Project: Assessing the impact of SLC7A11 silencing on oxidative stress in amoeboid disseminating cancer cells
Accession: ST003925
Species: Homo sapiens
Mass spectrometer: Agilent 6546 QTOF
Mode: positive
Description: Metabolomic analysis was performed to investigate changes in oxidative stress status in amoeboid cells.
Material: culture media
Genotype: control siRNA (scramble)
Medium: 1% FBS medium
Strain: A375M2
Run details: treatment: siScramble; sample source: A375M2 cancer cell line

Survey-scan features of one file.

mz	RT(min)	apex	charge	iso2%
1303.264	3.69	1.0e4	1	30
239.105	3.69	7.7e3	-	-
158.128	3.69	6.8e3	-	-
118.086	3.71	2.6e4	1	-
192.031	3.71	2.5e4	-	-
679.093	3.71	2.2e4	1	22
262.127	3.71	1.4e4	1	-
267.144	3.71	9.9e3	1	-
105.000	3.71	9.4e3	-	-
662.125	3.71	7.2e3	-	-
258.143	3.71	6.3e3	-	-
114.065	3.71	6.0e3	-	-
214.013	3.72	3.8e4	1	7
707.090	3.72	2.5e4	1	14
898.111	3.72	7.3e3	1	34
920.096	3.72	6.9e3	1	26
701.076	3.74	1.5e4	1	29
106.064	3.74	1.3e4	-	-
124.075	3.76	4.6e4	1	-
235.995	3.76	3.1e4	1	-
192.005	3.76	1.2e4	-	-
492.964	3.76	6.4e3	-	-
470.982	3.76	6.3e3	-	-
257.977	3.77	4.0e4	1	6
158.018	3.77	1.6e4	-	-
723.056	3.77	8.6e3	1	21
369.038	3.77	7.4e3	-	-
132.986	3.79	7.7e3	-	-
729.071	3.82	7.8e3	1	-
175.118	3.84	9.6e3	-	-
216.053	3.84	7.6e3	-	-
169.057	3.84	6.9e3	-	-
142.017	3.84	6.8e3	-	-
191.039	3.84	6.6e3	-	-
273.111	3.86	4.5e4	1	-
176.038	3.86	2.7e4	-	-
383.114	3.86	1.8e4	1	-
279.115	3.86	1.5e4	1	19
257.133	3.86	1.5e4	1	22
434.152	3.86	1.4e4	1	-
387.103	3.86	9.0e3	-	-
390.189	3.86	7.5e3	-	-
261.086	3.86	6.8e3	-	-
295.092	3.87	3.7e4	1	-
156.032	3.87	2.8e4	-	-
431.067	3.87	2.7e4	1	-
270.024	3.87	2.0e4	1	-
219.025	3.87	1.5e4	1	-
418.175	3.87	9.7e3	-	-
412.171	3.87	8.4e3	1	-
205.067	3.87	7.3e3	-	-
160.061	3.87	7.0e3	-	-
238.034	3.87	6.2e3	-	-
144.047	3.89	2.6e4	-	-
140.067	3.89	1.2e4	-	-
567.040	3.89	8.3e3	1	-
409.084	3.89	7.8e3	-	-
365.103	3.89	7.2e3	1	-
353.051	3.89	6.2e3	-	-
292.006	3.91	1.1e4	1	-
162.058	3.91	1.0e4	-	-
113.029	3.91	7.6e3	-	-
136.047	3.91	7.3e3	-	-
333.009	3.94	1.1e4	-	-
427.981	3.94	8.9e3	-	-
104.106	3.96	2.9e4	-	-
922.009	3.99	6.7e3	-	-
242.916	4.01	6.8e3	-	-
126.127	4.07	6.0e3	-	-
218.938	4.09	8.0e3	-	-
922.003	4.09	7.9e3	-	-
214.917	4.11	9.8e3	-	-
158.961	4.12	1.7e4	-	-
196.906	4.12	6.2e3	-	-
100.021	4.14	3.8e4	-	-
146.026	4.14	3.4e4	-	-
192.031	4.14	8.8e3	-	-
214.014	4.14	6.2e3	-	-
316.123	4.16	4.6e4	1	-
128.985	4.16	2.7e4	-	-
685.108	4.16	2.7e4	1	-
199.106	4.16	2.3e4	-	-
167.092	4.16	1.5e4	-	-
100.990	4.16	1.1e4	-	-
310.107	4.16	1.1e4	-	-
366.085	4.16	1.1e4	-	-
110.975	4.16	1.0e4	-	-
314.083	4.16	7.8e3	-	-
344.103	4.16	7.2e3	-	-
219.015	4.16	6.6e3	-	-
181.096	4.17	3.3e4	1	-
235.118	4.17	2.9e4	1	-
286.175	4.17	1.8e4	-	-
362.194	4.17	1.7e4	-	-
569.180	4.17	1.3e4	-	-
254.148	4.17	1.2e4	-	-
352.160	4.17	1.1e4	-	-
679.188	4.17	8.0e3	-	-
112.075	4.17	7.5e3	-	-
262.127	4.17	7.1e3	-	-
112.050	4.17	6.9e3	-	-
890.315	4.19	3.3e4	1	-
204.122	4.19	2.1e4	-	-
644.145	4.19	8.8e3	-	-
147.112	4.19	7.3e3	-	-
158.117	4.19	6.6e3	-	-
274.091	4.19	6.6e3	-	-
227.137	4.19	6.2e3	-	-
102.127	4.19	6.0e3	-	-
1259.300	4.21	4.6e4	1	30
150.055	4.21	2.4e4	1	-
1237.820	4.21	1.1e4	1	-
1248.308	4.21	1.1e4	2	-
1236.318	4.21	9.3e3	-	-
210.140	4.21	8.2e3	-	-
541.128	4.22	3.0e4	1	14
1281.280	4.22	1.6e4	1	38
616.159	4.22	9.0e3	1	-
849.133	4.22	8.9e3	1	-
199.070	4.22	8.7e3	-	-
105.000	4.22	8.7e3	-	-
1275.265	4.22	8.5e3	1	40
319.138	4.22	7.4e3	-	-
294.067	4.22	7.0e3	-	-
361.080	4.24	4.2e4	1	9
182.051	4.24	3.3e4	-	-
412.086	4.24	3.2e4	1	8
180.035	4.24	3.1e4	-	-
311.093	4.24	2.8e4	1	-
229.153	4.24	2.6e4	1	-
231.042	4.24	2.1e4	-	-
640.144	4.24	1.8e4	-	-
781.215	4.24	1.8e4	1	-
238.023	4.24	1.4e4	-	-
423.005	4.24	1.3e4	-	-
109.051	4.24	1.2e4	-	-
133.053	4.24	9.2e3	-	-
248.061	4.24	8.4e3	-	-
246.045	4.24	8.3e3	-	-
142.031	4.24	8.3e3	-	-
623.158	4.24	8.1e3	-	-
871.114	4.24	7.9e3	-	-
803.196	4.24	6.5e3	-	-
309.077	4.24	6.4e3	-	-
165.025	4.24	6.2e3	-	-
317.045	4.24	6.0e3	-	-
489.063	4.26	4.3e4	1	-
107.072	4.26	4.1e4	-	-
204.133	4.26	3.8e4	1	-
105.044	4.26	3.7e4	1	-
137.046	4.26	3.4e4	-	-
215.015	4.26	2.8e4	-	-
360.021	4.26	2.6e4	-	-
122.059	4.26	2.5e4	-	-
329.059	4.26	2.3e4	2	-
236.997	4.26	2.1e4	-	-
108.044	4.26	2.0e4	-	-
245.148	4.26	1.7e4	1	-
153.081	4.26	1.6e4	-	-
473.089	4.26	1.6e4	-	-
344.044	4.26	1.6e4	-	-
685.108	4.26	1.6e4	1	-
679.091	4.26	1.5e4	1	-
202.179	4.26	1.2e4	-	-
158.128	4.26	1.1e4	-	-
839.087	4.26	9.1e3	-	-
817.107	4.26	8.6e3	1	-
446.086	4.26	8.0e3	-	-
472.111	4.26	7.6e3	-	-
795.125	4.26	7.1e3	-	-
102.091	4.26	6.5e3	-	-
819.085	4.26	5.9e3	-	-
833.073	4.27	1.1e4	-	-
110.070	4.27	1.1e4	-	-
138.065	4.27	7.6e3	-	-
406.943	4.27	7.5e3	-	-
511.044	4.27	7.3e3	-	-
855.052	4.27	6.9e3	-	-
707.090	4.27	6.8e3	-	-
701.072	4.27	6.5e3	-	-
382.003	4.27	6.4e3	-	-
251.032	4.29	3.3e4	1	-
539.144	4.29	1.8e4	1	29
313.009	4.29	1.7e4	1	-
442.051	4.29	1.2e4	-	-
273.050	4.29	9.8e3	-	-
304.185	4.29	7.3e3	-	-
213.544	4.29	6.6e3	-	-
430.073	4.29	6.0e3	-	-
189.050	4.31	2.7e4	1	19
281.060	4.31	2.7e4	1	16
459.012	4.31	2.2e4	1	-
235.055	4.31	2.0e4	1	17
251.068	4.31	1.1e4	-	-
253.065	4.31	9.7e3	-	-
295.032	4.31	9.0e3	-	-
301.030	4.31	7.4e3	-	-
267.004	4.31	7.2e3	-	-
281.072	4.31	6.4e3	-	-
448.061	4.32	4.6e4	1	-
473.001	4.32	4.3e4	1	-
476.059	4.32	2.0e4	1	-
122.069	4.32	1.9e4	-	-
365.940	4.32	1.7e4	-	-
494.982	4.32	1.7e4	1	-
327.065	4.32	1.6e4	1	-
621.066	4.32	1.1e4	-	-
464.026	4.32	1.0e4	-	-
282.154	4.32	9.1e3	-	-
114.102	4.32	8.4e3	-	-
381.906	4.32	8.4e3	-	-
387.922	4.32	8.0e3	-	-
457.023	4.32	6.8e3	-	-
480.995	4.32	6.6e3	-	-
237.133	4.34	4.4e4	-	-
241.153	4.34	2.3e4	1	-
470.043	4.34	2.2e4	1	-
241.127	4.34	1.5e4	-	-
432.083	4.34	1.5e4	-	-
540.071	4.34	1.4e4	-	-
116.070	4.34	1.4e4	-	-
395.052	4.34	1.3e4	-	-
124.024	4.34	1.3e4	-	-
204.089	4.34	1.3e4	-	-
104.106	4.34	1.2e4	-	-
142.085	4.34	1.1e4	-	-
213.122	4.34	1.0e4	-	-
254.159	4.34	1.0e4	-	-
516.964	4.34	1.0e4	-	-
224.101	4.34	9.7e3	-	-
106.013	4.34	9.4e3	-	-
112.086	4.34	8.6e3	-	-
538.945	4.34	7.2e3	-	-
156.092	4.34	7.1e3	-	-
319.032	4.34	7.0e3	-	-
627.083	4.34	6.8e3	-	-
368.087	4.34	6.7e3	-	-
393.940	4.34	6.7e3	-	-
303.042	4.34	6.6e3	-	-
155.973	4.34	6.6e3	-	-
368.074	4.36	4.4e4	1	-
158.091	4.36	3.1e4	-	-
258.143	4.36	2.9e4	1	-
497.116	4.36	2.6e4	-	-
242.120	4.36	2.5e4	-	-
352.097	4.36	1.5e4	1	-
541.079	4.36	1.4e4	1	-
396.073	4.36	1.3e4	-	-
303.172	4.36	1.3e4	-	-
173.091	4.36	1.3e4	-	-
327.981	4.36	1.2e4	1	-
100.038	4.36	1.1e4	-	-
374.079	4.36	1.0e4	-	-
214.001	4.36	9.8e3	-	-
198.023	4.36	7.8e3	-	-
547.097	4.36	7.2e3	-	-
144.047	4.36	6.7e3	-	-
692.102	4.36	6.1e3	-	-
223.067	4.37	3.7e4	1	-
256.175	4.37	3.0e4	1	-
281.988	4.37	2.9e4	-	-
390.056	4.37	2.7e4	1	-
127.086	4.37	9.6e3	-	-
401.007	4.37	8.2e3	-	-
127.050	4.37	8.1e3	-	-
248.053	4.37	8.1e3	-	-
188.002	4.37	7.6e3	-	-
482.066	4.37	7.1e3	-	-
110.059	4.37	6.1e3	-	-
152.018	4.37	6.1e3	-	-
439.111	4.39	2.1e4	1	-
436.976	4.39	1.6e4	1	-
461.093	4.39	1.0e4	-	-
197.127	4.41	4.0e4	1	-
414.996	4.41	3.3e4	1	-
239.033	4.41	2.8e4	-	-
175.118	4.41	2.1e4	-	-
458.958	4.41	1.0e4	-	-
353.024	4.41	9.9e3	-	-
538.190	4.41	7.8e3	-	-
399.018	4.41	7.3e3	-	-
195.121	4.42	4.3e4	1	-
174.110	4.42	1.4e4	-	-
131.100	4.42	7.4e3	-	-
599.322	4.42	6.2e3	-	-
344.128	4.44	2.7e4	1	-
452.104	4.44	1.1e4	1	-
514.074	4.46	1.1e4	1	-
169.132	4.46	7.5e3	-	-
300.370	4.46	7.3e3	-	-
304.136	4.47	9.0e3	1	-
333.009	4.51	7.7e3	-	-
152.946	4.59	7.4e3	-	-
140.949	4.62	1.4e4	-	-
214.927	4.64	9.5e3	-	-
246.933	4.64	7.7e3	-	-
176.970	4.72	4.6e4	-	-
394.979	4.72	8.2e3	-	-
203.051	4.87	1.3e4	-	-
167.091	4.87	6.2e3	-	-
490.120	4.91	2.0e4	1	-
512.102	4.91	8.8e3	-	-
126.935	4.91	8.3e3	-	-
362.194	4.92	3.3e4	-	-
148.991	4.92	1.5e4	-	-
440.139	4.92	1.2e4	-	-
242.977	4.92	1.2e4	-	-
591.162	4.92	8.9e3	-	-
372.870	4.92	8.5e3	-	-
304.948	4.94	2.5e4	-	-
468.129	4.94	7.7e3	-	-
262.127	4.94	7.0e3	-	-
445.006	4.96	3.1e4	1	-
218.938	4.96	2.4e4	-	-
456.825	4.96	1.2e4	-	-
113.007	4.96	9.9e3	-	-
100.075	4.96	8.0e3	-	-
258.880	4.96	7.9e3	-	-
173.011	4.96	7.9e3	-	-
275.060	4.97	3.4e4	1	-
143.081	4.97	2.2e4	-	-
258.143	4.97	2.1e4	1	-
219.016	4.97	1.9e4	-	-
202.923	4.97	1.8e4	-	-
326.928	4.97	1.6e4	-	-
348.912	4.97	1.6e4	-	-
167.080	4.97	1.4e4	-	-
374.903	4.97	1.4e4	-	-
135.002	4.97	1.0e4	-	-
230.889	4.97	9.4e3	-	-
239.032	4.97	9.0e3	-	-
488.969	4.97	8.3e3	-	-
620.968	4.97	7.7e3	-	-
264.897	4.97	7.4e3	-	-
139.023	4.97	6.9e3	-	-
115.086	4.97	6.8e3	-	-
450.808	4.97	6.3e3	-	-
132.065	4.97	6.1e3	-	-
110.975	4.99	3.3e4	-	-
128.070	4.99	3.0e4	1	-
242.915	4.99	2.9e4	-	-
157.096	4.99	2.7e4	1	-
267.143	4.99	2.4e4	1	-
204.133	4.99	2.0e4	1	-
288.970	4.99	1.4e4	1	31
440.859	4.99	1.1e4	-	-
374.914	4.99	1.0e4	-	-
196.916	4.99	8.1e3	-	-
224.905	4.99	7.5e3	-	-
174.990	4.99	7.4e3	-	-
429.029	4.99	6.8e3	-	-
610.804	4.99	6.8e3	-	-
642.947	4.99	6.3e3	-	-
200.928	4.99	6.3e3	-	-
632.787	4.99	6.3e3	-	-
236.898	5.01	3.5e4	-	-
226.044	5.01	2.0e4	1	-
434.843	5.01	1.9e4	-	-
213.085	5.01	1.9e4	1	-
466.987	5.01	1.6e4	1	-
286.175	5.01	1.2e4	-	-
418.877	5.01	1.1e4	-	-
240.998	5.01	1.0e4	-	-
218.888	5.01	9.6e3	-	-
290.960	5.01	9.3e3	-	-
376.891	5.01	8.7e3	-	-
112.038	5.01	6.9e3	-	-
412.861	5.02	2.7e4	-	-
281.123	5.02	2.4e4	-	-
100.990	5.02	2.3e4	-	-
342.895	5.02	1.6e4	-	-
214.927	5.02	1.3e4	-	-
235.117	5.02	1.3e4	1	-
439.953	5.02	7.7e3	-	-
417.971	5.04	1.5e4	1	-
122.059	5.04	1.3e4	-	-
310.058	5.06	7.7e3	-	-
220.035	5.09	7.6e3	-	-
145.049	5.09	6.5e3	-	-
204.122	5.11	3.7e4	1	-
138.064	5.11	1.6e4	-	-
433.937	5.11	8.3e3	-	-
334.019	5.11	7.3e3	-	-
486.068	5.12	1.0e4	-	-
130.085	5.14	2.3e4	-	-
199.070	5.14	8.0e3	-	-
181.096	5.16	2.6e4	-	-
294.140	5.16	2.4e4	1	-
662.031	5.16	6.0e3	-	-
401.100	5.17	1.5e4	-	-
254.148	5.17	8.0e3	-	-
396.993	5.17	7.1e3	-	-
147.111	5.17	7.0e3	-	-
582.171	5.19	6.7e3	1	-
385.134	5.19	6.1e3	1	-
104.052	5.22	4.4e4	-	-
102.054	5.22	2.6e4	-	-
104.056	5.22	1.1e4	-	-
358.042	5.22	7.4e3	-	-
363.967	5.22	6.8e3	-	-
